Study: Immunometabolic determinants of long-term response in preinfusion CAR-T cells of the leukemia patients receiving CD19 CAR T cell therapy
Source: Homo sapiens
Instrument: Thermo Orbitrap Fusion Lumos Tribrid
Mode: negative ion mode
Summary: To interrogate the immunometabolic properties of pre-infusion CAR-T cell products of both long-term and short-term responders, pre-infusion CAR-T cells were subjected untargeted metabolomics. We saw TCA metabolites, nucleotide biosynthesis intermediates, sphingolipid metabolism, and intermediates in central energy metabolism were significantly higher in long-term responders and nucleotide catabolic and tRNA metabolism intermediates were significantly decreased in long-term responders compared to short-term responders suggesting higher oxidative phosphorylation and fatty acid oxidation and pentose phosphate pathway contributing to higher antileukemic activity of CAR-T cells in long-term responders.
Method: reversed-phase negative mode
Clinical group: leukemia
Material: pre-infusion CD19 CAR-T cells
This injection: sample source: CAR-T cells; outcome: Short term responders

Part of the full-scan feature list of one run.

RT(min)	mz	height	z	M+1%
11.04	581.026	5.1e4	-	-
11.08	136.892	4.7e4	-	-
11.10	523.022	5.3e4	-	-
11.12	201.686	2.0e5	-	-
11.12	330.983	4.7e4	-	-
11.12	178.293	5.7e4	-	-
11.15	202.105	2.7e5	-	-
11.15	627.009	6.1e4	-	-
11.15	542.990	5.6e4	-	-
11.15	589.013	5.6e4	-	-
11.15	825.038	4.7e4	-	-
11.18	202.475	2.6e5	3	61
11.18	802.562	2.6e5	1	49
11.18	202.048	2.4e5	-	-
11.18	201.352	1.7e5	-	-
11.18	619.021	1.6e5	-	-
11.18	651.028	1.3e5	-	-
11.18	311.169	1.3e5	-	-
11.18	808.286	1.2e5	-	-
11.18	669.018	1.2e5	-	-
11.18	693.037	1.1e5	-	-
11.18	804.574	1.1e5	-	-
11.18	603.010	1.1e5	-	-
11.18	711.028	1.0e5	-	-
11.18	637.012	1.0e5	-	-
11.18	617.026	1.0e5	-	-
11.18	595.003	8.9e4	-	-
11.18	851.595	8.3e4	-	-
11.18	600.994	7.8e4	-	-
11.18	649.033	7.8e4	-	-
11.18	414.984	7.5e4	-	-
11.18	697.012	7.4e4	-	-
11.18	543.029	7.3e4	-	-
11.18	574.997	6.9e4	-	-
11.18	258.982	6.9e4	-	-
11.18	591.029	6.7e4	-	-
11.18	476.981	6.6e4	-	-
11.18	568.987	6.5e4	-	-
11.18	584.999	6.4e4	-	-
11.18	599.016	6.4e4	-	-
